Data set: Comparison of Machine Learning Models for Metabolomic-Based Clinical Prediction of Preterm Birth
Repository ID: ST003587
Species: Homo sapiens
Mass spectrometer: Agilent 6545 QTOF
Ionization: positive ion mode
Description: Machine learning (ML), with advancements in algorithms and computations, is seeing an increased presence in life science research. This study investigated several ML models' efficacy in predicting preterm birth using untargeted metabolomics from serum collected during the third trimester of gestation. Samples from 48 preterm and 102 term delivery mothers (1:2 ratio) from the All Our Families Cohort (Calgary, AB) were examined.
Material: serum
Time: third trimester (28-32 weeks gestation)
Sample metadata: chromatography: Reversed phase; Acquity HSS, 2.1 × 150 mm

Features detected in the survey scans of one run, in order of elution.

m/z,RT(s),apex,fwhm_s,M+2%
144.101,197,5.4e2,6,-
301.125,197,3.4e3,7,-
273.130,197,8.5e2,9,-
309.180,198,8.5e2,4,-
196.094,198,5.5e2,15,-
258.169,198,1.5e3,3,-
164.068,198,6.0e2,6,-
194.079,199,1.2e3,3,-
250.104,199,5.4e2,4,-
209.078,199,3.0e3,4,-
187.058,199,6.2e2,4,-
283.164,200,7.8e2,11,-
152.107,200,6.9e2,4,-
197.128,200,5.6e2,3,-
582.297,200,1.6e3,3,-
195.073,200,1.6e3,4,-
220.058,200,7.6e2,3,-
146.117,200,6.8e2,4,-
199.057,201,2.7e3,4,-
276.094,201,8.6e2,4,-
323.156,201,2.7e3,4,-
182.079,201,1.8e3,4,-
228.124,201,1.3e3,4,-
115.075,201,1.2e3,3,-
351.151,201,9.0e2,6,-
277.117,201,6.0e2,7,-
167.067,201,1.3e3,4,-
57.069,201,1.0e3,4,-
111.080,201,9.0e2,15,-
105.015,201,8.0e2,3,-
264.038,201,7.7e2,4,-
98.975,201,7.1e2,5,-
222.111,201,6.3e2,8,-
124.990,201,5.2e2,3,-
145.086,202,2.9e3,3,-
167.996,202,2.1e3,4,-
363.131,202,2.0e3,2,-
173.065,202,1.3e3,3,-
242.069,202,1.2e3,4,-
205.044,202,1.1e3,3,-
124.007,202,9.9e2,3,-
191.029,202,8.7e2,4,-
391.130,202,7.7e2,2,-
293.090,202,7.2e2,4,-
164.060,202,7.0e2,4,-
263.113,202,5.9e2,2,-
229.037,202,5.1e2,3,-
109.064,202,1.5e3,3,-
103.528,202,1.1e3,4,-
169.047,202,8.3e2,3,-
349.138,202,7.2e2,6,-
261.152,202,6.3e2,3,-
282.130,202,6.1e2,7,-
255.083,202,5.5e2,12,-
243.182,202,2.8e3,4,-
241.068,202,2.2e3,3,-
432.209,202,1.9e3,5,-
124.041,202,1.0e3,3,-
485.356,202,9.0e2,4,-
418.193,202,5.7e2,3,-
367.182,203,1.6e3,4,-
211.143,203,1.5e3,4,-
334.172,203,1.3e3,3,-
163.034,203,9.7e2,4,-
184.097,203,7.9e2,3,-
395.177,203,1.6e3,3,-
202.047,203,1.3e3,4,-
337.172,203,5.8e2,4,-
321.142,203,2.1e3,2,-
464.235,203,1.1e3,4,-
202.107,203,9.9e2,4,-
255.120,203,9.8e2,5,-
120.080,204,1.2e3,5,-
249.156,204,7.4e2,3,-
299.158,204,7.2e2,4,-
254.138,204,5.4e2,15,-
225.073,204,4.0e3,4,-
265.115,204,9.5e2,6,-
189.123,204,6.6e2,4,-
102.091,204,9.0e2,4,-
233.089,204,5.9e2,4,-
202.086,204,5.4e2,2,-
293.146,205,2.8e3,5,-
239.148,205,2.6e3,3,-
178.084,205,8.4e2,15,-
323.100,205,8.1e2,3,-
290.099,205,6.7e2,5,-
201.109,205,1.4e3,6,-
139.051,205,1.1e3,4,-
203.028,205,7.8e2,5,-
256.174,205,6.5e2,3,-
219.053,205,1.7e3,3,-
223.143,205,1.1e3,4,-
294.135,205,8.8e2,4,-
73.064,205,7.2e2,3,-
548.378,205,6.4e2,8,-
107.541,206,8.3e2,3,-
133.051,206,5.3e2,3,-
569.290,206,9.5e2,4,-
208.094,206,9.2e2,5,-
144.101,206,8.2e2,5,-
307.112,206,6.9e2,3,-
130.028,206,6.6e2,3,-
151.051,206,5.7e2,2,-
89.059,206,5.6e2,3,-
279.169,206,5.4e2,4,-
208.028,206,1.1e3,4,-
151.037,206,1.0e3,3,-
87.028,206,8.5e2,3,-
259.048,206,8.0e2,3,-
104.518,207,1.1e3,4,-
271.078,207,6.2e2,6,-
214.045,207,5.9e2,3,-
117.102,207,3.9e3,3,-
139.084,207,7.3e2,3,-
221.169,207,6.6e2,4,-
239.142,207,1.4e3,3,-
542.292,208,3.6e3,3,-
152.082,208,1.2e3,3,-
195.063,208,1.0e3,4,-
479.253,208,5.6e2,6,-
115.054,208,5.3e2,5,-
275.109,208,3.6e3,3,-
170.060,208,3.6e3,4,-
390.198,208,3.2e3,5,-
257.098,208,1.4e3,14,-
203.053,208,1.2e3,4,-
267.131,208,9.9e2,6,-
379.182,208,9.8e2,4,-
289.048,208,6.5e2,4,-
276.116,208,6.3e2,3,-
91.054,208,6.1e2,4,-
309.180,208,5.9e2,7,-
462.219,208,5.4e2,10,-
394.232,208,2.0e3,10,-
143.072,208,1.7e3,3,-
249.060,208,1.6e3,4,-
409.187,208,1.4e3,3,-
160.075,208,1.1e3,3,-
302.146,208,1.1e3,3,-
117.057,208,9.8e2,3,-
431.225,209,2.7e3,2,-
229.104,209,2.5e3,5,-
130.065,209,1.9e3,4,-
271.114,209,1.4e3,8,-
142.065,209,8.4e2,4,-
266.099,209,5.5e2,4,-
256.115,209,2.6e3,3,-
217.068,209,1.2e3,4,-
198.075,209,5.2e2,4,-
515.282,209,1.3e3,3,-
346.177,209,6.3e2,7,-
372.188,210,3.5e3,15,-
235.105,210,9.6e2,3,-
301.124,210,9.0e2,5,-
219.110,210,3.3e3,3,-
200.089,210,2.1e3,4,-
464.234,210,1.1e3,4,-
237.109,210,6.6e2,4,-
97.065,210,5.8e2,10,-
289.124,210,1.6e3,4,-
114.091,210,1.4e3,3,-
269.099,211,2.2e3,4,-
172.052,211,6.3e2,3,-
197.128,211,5.8e2,9,-
279.169,211,5.5e2,3,-
179.067,211,5.5e2,20,-
240.122,211,5.5e2,5,-
255.132,211,1.2e3,4,-
185.115,211,7.6e2,3,-
315.140,211,5.6e2,13,-
236.128,212,3.0e3,3,-
237.159,212,1.0e3,4,-
199.156,212,6.2e2,4,-
445.240,212,2.9e3,7,-
173.107,212,2.2e3,4,-
281.112,212,1.9e3,3,-
189.123,212,1.4e3,3,-
209.137,212,5.7e2,3,-
102.091,212,1.6e3,4,-
115.075,212,1.1e3,4,-
253.154,212,8.2e2,4,-
177.050,212,8.0e2,4,-
102.128,213,1.5e3,4,-
257.044,213,9.7e2,4,-
242.138,213,8.0e2,2,-
167.067,213,5.5e2,8,-
506.245,213,3.3e3,4,-
192.062,213,7.6e2,3,-
404.213,213,2.3e3,7,-
337.172,213,1.1e3,5,-
203.045,213,7.3e2,3,-
319.162,214,2.3e3,10,-
238.107,214,1.3e3,9,-
138.091,214,9.3e2,4,-
283.164,214,8.1e2,5,-
95.049,214,7.5e2,4,-
189.013,214,7.3e2,5,-
261.140,214,2.1e3,3,-
85.012,214,7.3e2,3,-
